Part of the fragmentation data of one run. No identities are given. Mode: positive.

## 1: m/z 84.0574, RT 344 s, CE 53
[56.0497,100]
[53.0027,49]
[53.9975,31]

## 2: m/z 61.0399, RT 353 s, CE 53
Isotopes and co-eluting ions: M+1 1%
[61.0399,100]
[55.5625,3]

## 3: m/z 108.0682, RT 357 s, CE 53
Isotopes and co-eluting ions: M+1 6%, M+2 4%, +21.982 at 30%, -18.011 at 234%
[62.9998,100]
[65.9556,48]
[53.9607,45]
[51.9704,42]

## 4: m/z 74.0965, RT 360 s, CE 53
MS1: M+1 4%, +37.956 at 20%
[74.0965,100]
[67.1832,3]

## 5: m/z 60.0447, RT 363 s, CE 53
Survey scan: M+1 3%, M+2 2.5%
[60.0447,100]
[52.9446,4]

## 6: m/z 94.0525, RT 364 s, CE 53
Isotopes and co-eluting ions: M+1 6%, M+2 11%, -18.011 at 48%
[52.0187,100]
[94.0527,75]
[54.0477,55]

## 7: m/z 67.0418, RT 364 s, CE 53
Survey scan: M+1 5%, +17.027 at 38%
[67.0293,100]
[66.0341,83]
[67.0418,14]

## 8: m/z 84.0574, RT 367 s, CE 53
[56.0498,100]
[68.9180,36]

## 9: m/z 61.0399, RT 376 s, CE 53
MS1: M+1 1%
[61.0399,100]
[52.0034,3]
[58.3988,2]
[59.4659,2]
[51.2365,2]

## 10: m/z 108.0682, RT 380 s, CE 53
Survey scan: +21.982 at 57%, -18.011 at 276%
[62.9998,100]
[55.9092,45]

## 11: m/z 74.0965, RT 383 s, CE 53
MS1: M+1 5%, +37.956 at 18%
[74.0965,100]
[56.0499,4]

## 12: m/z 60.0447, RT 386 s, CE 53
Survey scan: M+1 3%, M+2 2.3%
[60.0811,100]
[60.0447,32]

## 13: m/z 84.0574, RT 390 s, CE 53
[53.0025,100]
[56.0499,68]
[56.0378,50]

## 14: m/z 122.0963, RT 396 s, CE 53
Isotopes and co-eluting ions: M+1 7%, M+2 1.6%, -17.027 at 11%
[105.0700,100]
[79.0543,14]
[103.0543,10]
[95.0493,10]
[92.0036,6]
[122.0965,5]
[105.0450,3]
[53.0389,2]

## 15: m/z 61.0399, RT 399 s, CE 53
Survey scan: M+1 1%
[61.0400,100]
[61.0844,5]

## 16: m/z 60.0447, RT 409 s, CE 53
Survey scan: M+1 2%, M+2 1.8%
[60.0447,100]
[51.5270,3]
[57.0195,2]

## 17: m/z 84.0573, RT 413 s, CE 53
[53.0026,100]
[56.0499,52]

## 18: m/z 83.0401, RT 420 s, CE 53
[59.1640,100]
[50.1378,95]

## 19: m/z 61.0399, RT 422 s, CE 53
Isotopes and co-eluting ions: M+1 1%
[61.0400,100]
[58.9819,2]

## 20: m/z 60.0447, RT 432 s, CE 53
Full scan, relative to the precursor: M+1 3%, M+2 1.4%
[60.0811,100]
[60.0447,27]

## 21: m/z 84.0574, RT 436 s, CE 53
[56.0497,100]
[53.0026,75]
[52.9933,34]

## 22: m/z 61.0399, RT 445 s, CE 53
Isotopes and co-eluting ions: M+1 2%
[61.0400,100]
[61.0845,3]

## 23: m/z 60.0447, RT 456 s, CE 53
[60.0811,100]
[60.0447,23]

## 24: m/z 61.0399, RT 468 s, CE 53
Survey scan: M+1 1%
[61.0400,100]
[54.5963,1]
[51.1369,1]
[53.3969,1]

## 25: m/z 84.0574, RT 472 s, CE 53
[56.0500,100]
[53.0026,47]
[76.9930,25]

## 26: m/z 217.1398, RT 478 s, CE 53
[129.1047,100]
[111.0811,66]
[217.1400,60]
[85.0744,17]
[101.0694,14]
[128.1077,12]
[170.1313,10]
[114.0726,9]
[140.0793,9]
[98.0777,8]
[100.0934,6]
[158.0902,5]
[176.1134,4]
[57.0523,3]
[60.0577,3]
[72.0808,2]

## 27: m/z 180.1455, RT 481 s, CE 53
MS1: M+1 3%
[92.1103,100]
[180.1457,87]
[133.1369,31]
[74.0867,18]
[92.0010,11]
[139.1192,8]
[60.0576,5]
[73.0608,5]
[77.0783,4]
[103.0849,4]
[121.0954,3]
[92.0073,2]
[162.1359,2]
[55.9348,2]
[163.1197,2]

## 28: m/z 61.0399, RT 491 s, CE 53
[61.0399,100]
[55.9969,2]

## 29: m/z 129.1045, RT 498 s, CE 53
[129.1047,100]
[111.0812,57]
[101.0693,24]
[98.0779,18]
[111.0650,10]
[100.0934,7]
[57.0523,6]
[92.0014,3]
[83.0587,3]

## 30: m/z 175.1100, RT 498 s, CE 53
[128.1013,100]
[110.0779,40]
[129.1051,9]
[100.0662,7]
[97.0745,6]
[111.0812,5]
[175.1100,5]
[84.0711,4]
[99.0902,3]
[92.0049,3]
[113.0697,3]
[101.0693,2]

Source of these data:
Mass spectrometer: Thermo Q Exactive Orbitrap
Sample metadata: run type: pooled QC; chromatography: HILIC; Merck SeQuant ZIC-HILIC (150 x 2.1 mm, 5 µm); material: Duodenum; sample source: Quality Control; treatment group: Quality Control
Project: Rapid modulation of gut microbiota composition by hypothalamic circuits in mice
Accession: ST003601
